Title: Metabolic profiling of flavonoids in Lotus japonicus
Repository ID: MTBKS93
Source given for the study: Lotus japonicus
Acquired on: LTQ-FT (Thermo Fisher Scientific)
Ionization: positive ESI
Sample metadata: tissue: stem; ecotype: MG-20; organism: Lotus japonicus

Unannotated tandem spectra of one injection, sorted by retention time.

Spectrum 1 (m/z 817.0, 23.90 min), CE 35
s, over 25% at m/z 437.9,439.9,442.0.
m, 5 to 25% at m/z 242.0,343.8,345.9,347.9,440.9,533.9,619.0.

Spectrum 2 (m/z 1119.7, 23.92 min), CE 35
s, over 25% at m/z 570.4,1101.1,1101.4,1102.4.
m, 5 to 25% at m/z 576.3,856.5,878.2,1007.5,1093.5,1100.2.

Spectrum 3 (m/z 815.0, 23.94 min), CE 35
s, over 25% at m/z 437.9,439.9,442.0.
m, 5 to 25% at m/z 343.9,345.9,347.9,439.0,440.9,457.3,534.0.

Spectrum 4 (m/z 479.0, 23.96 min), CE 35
s, over 25% at m/z 437.9.
m, 5 to 25% at m/z 438.9,455.4.

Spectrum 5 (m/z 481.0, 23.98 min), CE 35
s, over 25% at m/z 439.8.
m, 5 to 25% at m/z 438.9,440.8,457.2,457.6.
w, up to 5% at m/z 462.9.

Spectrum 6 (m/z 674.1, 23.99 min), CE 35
s, over 25% at m/z 233.0,297.0,299.0,439.9.
m, 5 to 25% at m/z 234.1,295.0,298.0,438.8,440.9,441.9.

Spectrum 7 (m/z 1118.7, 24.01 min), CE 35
s, over 25% at m/z 1005.6,1101.1,1101.4.
m, 5 to 25% at m/z 665.1,873.5,1017.0,1059.1,1070.5,1074.3,1099.4.

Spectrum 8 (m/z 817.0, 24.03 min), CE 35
s, over 25% at m/z 437.7,437.9,439.9,441.9.
m, 5 to 25% at m/z 242.0,343.9,345.9,438.9,440.9,534.0.

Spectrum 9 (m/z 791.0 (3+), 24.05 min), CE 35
s, over 25% at m/z 519.0,519.2,648.3,739.3,747.3,772.9,778.6,778.9,779.3,861.6.

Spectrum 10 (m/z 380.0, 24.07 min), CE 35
s, over 25% at m/z 310.9,311.9.
m, 5 to 25% at m/z 309.9,312.9.

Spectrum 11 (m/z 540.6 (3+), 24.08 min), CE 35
s, over 25% at m/z 736.3,736.8,737.2.
m, 5 to 25% at m/z 491.2,491.4,509.7,525.5.
w, up to 5% at m/z 491.8,680.2,737.8.

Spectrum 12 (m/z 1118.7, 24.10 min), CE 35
s, over 25% at m/z 666.4,812.2,893.1,951.3,1068.6,1080.6,1098.8,1099.2,1100.2,1101.4.

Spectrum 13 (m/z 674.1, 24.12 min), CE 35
s, over 25% at m/z 233.1,297.0,299.0,439.8.
m, 5 to 25% at m/z 234.0,295.1,298.0,300.1,437.9,441.8.

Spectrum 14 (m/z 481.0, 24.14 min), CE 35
s, over 25% at m/z 439.9.
m, 5 to 25% at m/z 438.9,440.9,457.5.
w, up to 5% at m/z 457.0.

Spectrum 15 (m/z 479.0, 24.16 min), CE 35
s, over 25% at m/z 437.9.
m, 5 to 25% at m/z 438.9,455.5.
w, up to 5% at m/z 389.8.

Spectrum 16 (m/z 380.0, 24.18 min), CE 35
s, over 25% at m/z 310.9,311.9.
m, 5 to 25% at m/z 309.9,312.9.

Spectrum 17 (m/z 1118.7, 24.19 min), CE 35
s, over 25% at m/z 1100.6,1101.5.
m, 5 to 25% at m/z 706.2,779.2,781.2,842.9,852.9,938.6,1027.1,1062.4.

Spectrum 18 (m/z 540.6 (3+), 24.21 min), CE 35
s, over 25% at m/z 736.3,736.7,737.2.
m, 5 to 25% at m/z 491.3,497.7,509.5,509.8,525.4,525.7,680.3.

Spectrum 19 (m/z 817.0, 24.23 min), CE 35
s, over 25% at m/z 437.9,439.9,441.9.
m, 5 to 25% at m/z 343.9,345.9,438.9,440.9,533.9,535.9,777.7.

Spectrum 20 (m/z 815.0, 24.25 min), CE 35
s, over 25% at m/z 437.9,439.9,441.9.
m, 5 to 25% at m/z 242.1,343.7,343.9,345.8,346.0,440.9,533.8.

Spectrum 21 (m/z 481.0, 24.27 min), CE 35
s, over 25% at m/z 439.9.
m, 5 to 25% at m/z 438.9,440.9,457.4.

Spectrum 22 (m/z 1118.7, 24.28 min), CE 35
s, over 25% at m/z 779.4,865.8,1072.6,1086.8,1098.7,1100.6,1101.1,1101.4,1101.6,1103.7.

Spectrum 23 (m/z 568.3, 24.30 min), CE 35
s, over 25% at m/z 209.0,226.9,388.7,388.9,526.8,541.2,541.4.
m, 5 to 25% at m/z 388.5,550.9,561.3.

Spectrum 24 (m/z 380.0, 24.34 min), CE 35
s, over 25% at m/z 310.9,311.8.
m, 5 to 25% at m/z 309.8,312.9.

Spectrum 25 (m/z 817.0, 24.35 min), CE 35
s, over 25% at m/z 437.9,439.8,441.8.
m, 5 to 25% at m/z 242.0,343.8,345.9,438.9,440.8,533.8,535.9.

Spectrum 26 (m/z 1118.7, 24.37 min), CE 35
s, over 25% at m/z 864.5,1022.0,1072.1,1100.5,1101.1,1101.5.
m, 5 to 25% at m/z 1025.3,1055.6,1085.4,1100.1.

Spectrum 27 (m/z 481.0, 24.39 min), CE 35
s, over 25% at m/z 439.8.
m, 5 to 25% at m/z 438.9,440.9,457.5.

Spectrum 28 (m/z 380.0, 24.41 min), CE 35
s, over 25% at m/z 310.9,311.9.
m, 5 to 25% at m/z 309.9,312.8.

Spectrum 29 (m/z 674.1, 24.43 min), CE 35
s, over 25% at m/z 233.1,297.0,299.0,439.9.
m, 5 to 25% at m/z 234.1,294.9,298.0,314.7,438.9,441.8.

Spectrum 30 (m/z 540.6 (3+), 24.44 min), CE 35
s, over 25% at m/z 736.3,736.7,737.2.
m, 5 to 25% at m/z 491.1,491.4,497.7,509.5,509.8,510.1,737.7.
